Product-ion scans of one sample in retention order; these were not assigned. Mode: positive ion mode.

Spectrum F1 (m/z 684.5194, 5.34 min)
> 338.1208(402)
> 354.1068(999)
> 368.1380(59)
> 370.0760(134)

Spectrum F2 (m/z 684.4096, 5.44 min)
> 368.0778(186)
> 378.9411(189)
> 379.9728(195)
> 392.9705(254)
> 397.0254(270)
> 406.9524(200)
> 410.9796(999)
> 420.9664(324)
> 428.0201(571)
> 437.9940(617)
> 438.9882(206)
> 507.0266(292)
> 521.0742(241)
> 522.0079(231)
> 538.9893(366)
> 566.0331(384)
> 635.1006(240)
> 666.1530(275)

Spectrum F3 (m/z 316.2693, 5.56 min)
> 123.1103(60)
> 151.0783(936)
> 180.0775(159)
> 198.0702(727)
> 200.0912(206)
> 249.1299(63)
> 250.1284(110)
> 269.1102(417)
> 270.1246(150)
> 280.1236(85)
> 296.1130(78)
> 297.1761(99)
> 298.0869(999)
> 299.0863(50)

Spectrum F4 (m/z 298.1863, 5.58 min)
> 125.0806(210)
> 151.0088(999)
> 162.9813(270)
> 180.0457(871)
> 182.0534(255)
> 198.0600(928)
> 200.0396(624)
> 206.1192(239)
> 225.1064(261)
> 236.1305(650)
> 249.0949(622)
> 251.0704(373)
> 264.0541(511)
> 265.1078(611)
> 267.0962(575)
> 270.1476(414)
> 279.1515(392)
> 280.1332(567)

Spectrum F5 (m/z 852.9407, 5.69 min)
> 398.2807(311)
> 399.3400(112)
> 706.3810(818)
> 707.4367(999)
> 708.4346(351)

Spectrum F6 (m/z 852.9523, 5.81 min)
> 376.2857(76)
> 380.1479(71)
> 398.1997(145)
> 398.3986(102)
> 399.2877(182)
> 400.3366(78)
> 495.1925(98)
> 669.1533(50)
> 692.9282(48)
> 706.3801(818)
> 707.4316(999)
> 708.4570(477)
> 787.3265(63)
> 788.1703(67)
> 850.4684(54)

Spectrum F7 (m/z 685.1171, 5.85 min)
> 311.9938(126)
> 354.1234(108)
> 362.9565(77)
> 378.9480(217)
> 379.9666(153)
> 384.9358(146)
> 392.9648(130)
> 410.9929(906)
> 411.9948(154)
> 420.9439(148)
> 427.9818(999)
> 429.0168(90)
> 437.9696(144)
> 439.0406(80)
> 507.0312(137)
> 508.0204(116)
> 539.0121(191)
> 556.0107(139)

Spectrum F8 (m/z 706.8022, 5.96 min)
> 362.0518(409)
> 368.1497(318)
> 374.0954(999)
> 547.1277(275)
> 560.3127(558)
> 561.3218(696)
> 577.9747(267)
> 587.9756(306)
> 644.0729(261)
> 645.1123(250)
> 669.1771(440)
> 671.1697(286)
> 687.1824(394)
> 688.1526(501)
> 688.3424(265)
> 689.1736(403)
> 690.3354(340)
> 698.1101(245)

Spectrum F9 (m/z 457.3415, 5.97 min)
> 237.1407(112)
> 265.1696(258)
> 267.1481(92)
> 283.1428(160)
> 293.2059(517)
> 311.2091(97)
> 323.1876(98)
> 329.2247(94)
> 353.1704(302)
> 369.1826(110)
> 371.1280(143)
> 403.2129(245)
> 421.2467(554)
> 422.2083(237)
> 438.1747(151)
> 439.2561(999)
> 440.2141(700)
> 441.2515(178)

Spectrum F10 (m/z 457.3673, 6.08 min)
> 265.1665(103)
> 267.2066(195)
> 281.1718(97)
> 283.1590(105)
> 285.2096(145)
> 363.2345(140)
> 369.1379(233)
> 370.1325(88)
> 381.2249(225)
> 403.2168(128)
> 421.2612(999)
> 422.2056(322)
> 427.2028(123)
> 437.1983(289)
> 438.2378(133)
> 439.2402(782)
> 440.2158(255)
> 441.1825(103)

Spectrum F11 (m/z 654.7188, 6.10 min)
> 308.1048(487)
> 309.1404(105)
> 368.1322(999)
> 369.1382(182)
> 370.1491(41)
> 398.0347(48)
> 526.0082(48)
> 593.2167(333)
> 635.1945(62)
> 636.1679(47)

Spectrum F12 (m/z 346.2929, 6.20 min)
> 166.0444(53)
> 196.0393(71)
> 228.0581(145)
> 233.1425(88)
> 280.1385(62)
> 296.1315(372)
> 314.1021(999)
> 314.7170(77)
> 315.0978(150)
> 328.1580(789)
> 329.1656(87)

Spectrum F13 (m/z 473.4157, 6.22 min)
> 219.1226(125)
> 277.1502(107)
> 281.1781(105)
> 301.1638(109)
> 329.1664(113)
> 347.1669(740)
> 365.2394(112)
> 385.1259(132)
> 419.1821(260)
> 436.1730(101)
> 437.2736(406)
> 438.2875(219)
> 439.2353(124)
> 453.1725(106)
> 454.1907(300)
> 455.1800(999)
> 456.2296(399)
> 457.2306(417)

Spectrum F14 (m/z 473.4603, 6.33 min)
> 283.1558(76)
> 323.1530(79)
> 341.1301(122)
> 347.1126(182)
> 367.1579(71)
> 381.1806(83)
> 385.0844(111)
> 403.1142(250)
> 419.2520(267)
> 420.2005(99)
> 436.2420(103)
> 437.1916(519)
> 438.1840(249)
> 439.1728(343)
> 454.2253(293)
> 455.2317(999)
> 456.2710(264)
> 457.2397(565)

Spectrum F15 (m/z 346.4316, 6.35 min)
> 155.0912(236)
> 173.0747(439)
> 203.0825(170)
> 217.0615(341)
> 247.0667(324)
> 259.1577(204)
> 261.0309(210)
> 263.0425(259)
> 280.9029(215)
> 296.1512(169)
> 304.0410(207)
> 309.9301(178)
> 314.1572(357)
> 323.0043(999)
> 327.1870(224)
> 328.0470(314)
> 329.0999(280)
> 330.1030(167)

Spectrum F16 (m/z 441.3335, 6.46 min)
> 265.1169(60)
> 267.1800(43)
> 281.1997(59)
> 283.1400(99)
> 297.2030(45)
> 324.1700(50)
> 325.1618(65)
> 337.1976(58)
> 371.2342(49)
> 387.2675(61)
> 395.0925(47)
> 404.1546(88)
> 405.2689(284)
> 406.3239(47)
> 411.3005(49)
> 422.2186(328)
> 423.2204(999)
> 424.2857(247)

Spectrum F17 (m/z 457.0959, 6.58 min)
> 229.1306(224)
> 265.2106(145)
> 279.1155(202)
> 297.1053(130)
> 322.1386(140)
> 339.1293(174)
> 353.0674(132)
> 379.1857(132)
> 385.1956(139)
> 401.1996(180)
> 403.2401(304)
> 419.2041(864)
> 420.2228(330)
> 421.2430(380)
> 437.2147(792)
> 438.1779(283)
> 439.2384(999)
> 440.2456(359)

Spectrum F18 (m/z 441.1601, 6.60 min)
> 283.1702(100)
> 311.0457(78)
> 325.1741(226)
> 352.9822(999)
> 353.9840(213)
> 380.1317(232)
> 381.1562(95)
> 398.9992(246)
> 400.0169(76)
> 403.2449(95)
> 405.2380(198)
> 411.2570(79)
> 416.7632(144)
> 417.1313(129)
> 421.2360(474)
> 422.2253(156)
> 423.2334(804)
> 424.2371(118)

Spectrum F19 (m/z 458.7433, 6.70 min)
> 263.0819(92)
> 265.1642(104)
> 283.1182(88)
> 285.1552(101)
> 295.1394(97)
> 299.1589(91)
> 307.1475(87)
> 325.1351(100)
> 393.2318(96)
> 403.2201(277)
> 405.2723(145)
> 421.2195(226)
> 422.3277(128)
> 423.2552(399)
> 439.2312(708)
> 440.2336(139)
> 441.2223(999)
> 442.2670(223)

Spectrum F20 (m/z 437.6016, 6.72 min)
> 229.0915(115)
> 263.0854(115)
> 267.1901(80)
> 279.0979(94)
> 281.1058(135)
> 297.1548(75)
> 307.1504(112)
> 325.1058(91)
> 339.1985(127)
> 391.1619(86)
> 401.2019(208)
> 402.2004(94)
> 407.1477(136)
> 409.2828(82)
> 418.1834(130)
> 419.1945(999)
> 420.2089(383)
> 421.2478(262)

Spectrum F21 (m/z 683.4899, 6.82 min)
> 292.1086(471)
> 293.1500(581)
> 361.0882(432)
> 409.1069(583)
> 432.0703(999)
> 460.0166(326)
> 506.1125(483)
> 507.0155(400)
> 537.0447(985)
> 555.0726(305)
> 621.1904(927)
> 622.1337(327)
> 636.1642(630)
> 637.1608(394)
> 647.1697(409)
> 651.2251(980)
> 665.2119(727)
> 666.2214(385)

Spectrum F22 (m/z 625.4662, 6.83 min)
> 193.0314(191)
> 293.1516(650)
> 294.1578(360)
> 312.0293(345)
> 446.1110(266)
> 457.1652(198)
> 461.0964(202)
> 475.1123(369)
> 479.1889(624)
> 488.9332(185)
> 493.0595(271)
> 507.1118(328)
> 532.1863(185)
> 575.1358(557)
> 593.1033(999)
> 594.1561(473)
> 607.0950(285)
> 608.0587(212)

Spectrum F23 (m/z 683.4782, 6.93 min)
> 292.0881(663)
> 293.1022(99)
> 322.1122(999)
> 323.0984(131)
> 354.1497(318)
> 355.1282(77)
> 384.1479(126)
> 386.0877(58)
> 617.2202(49)
> 618.1860(227)
> 619.1921(104)
> 620.1793(59)
> 621.1857(43)
> 646.1570(93)
> 648.1287(990)
> 653.2273(148)

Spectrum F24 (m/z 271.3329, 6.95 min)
> 140.9798(999)
> 141.1114(313)
> 200.1771(201)
> 247.9879(463)

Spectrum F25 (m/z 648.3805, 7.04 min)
> 333.9651(78)
> 334.9866(146)
> 361.9270(71)
> 363.0219(68)
> 364.9601(143)
> 390.9963(45)
> 391.9248(999)
> 392.9078(240)
> 393.9326(60)

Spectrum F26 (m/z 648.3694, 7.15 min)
> 311.9443(45)
> 333.9614(76)
> 334.9677(199)
> 335.9181(42)
> 361.9431(80)
> 362.9785(93)
> 364.9794(141)
> 389.9519(58)
> 391.9524(999)
> 392.9453(302)
> 393.9465(55)
> 519.9847(84)
> 521.0245(49)

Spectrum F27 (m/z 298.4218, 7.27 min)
> 180.0735(506)
> 181.0773(53)
> 280.0482(999)
> 281.0150(127)

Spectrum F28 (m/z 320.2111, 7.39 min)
> 161.9942(171)
> 190.0190(111)
> 272.0927(89)
> 290.0964(999)
> 291.1035(106)

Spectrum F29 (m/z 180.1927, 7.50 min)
> 119.0843(134)
> 120.0587(659)
> 123.1324(99)
> 148.0156(468)
> 152.1154(107)
> 153.0503(999)
> 153.8344(64)
> 163.1467(185)
> 165.2089(89)
> 165.8702(181)
> 166.0891(170)

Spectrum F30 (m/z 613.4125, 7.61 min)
> 318.1001(373)
> 476.0074(78)
> 477.0794(93)
> 479.1299(105)
> 495.1743(99)
> 497.2548(108)
> 532.2993(101)
> 547.1334(999)
> 548.1288(381)
> 565.1234(527)
> 566.1747(243)
> 576.1351(143)
> 577.1469(238)
> 578.1339(81)
> 594.1337(547)
> 594.5063(89)
> 595.1055(669)
> 596.0659(181)

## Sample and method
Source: Fungi
Acquired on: amaZon X
Study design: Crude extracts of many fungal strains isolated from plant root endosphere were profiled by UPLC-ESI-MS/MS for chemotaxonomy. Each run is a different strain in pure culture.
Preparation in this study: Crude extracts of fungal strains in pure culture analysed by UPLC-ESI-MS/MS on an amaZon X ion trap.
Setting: root endosphere isolate
Material: crude extract of pure fungal culture
Method: UPLC-ESI-MS/MS, amaZon X
Study: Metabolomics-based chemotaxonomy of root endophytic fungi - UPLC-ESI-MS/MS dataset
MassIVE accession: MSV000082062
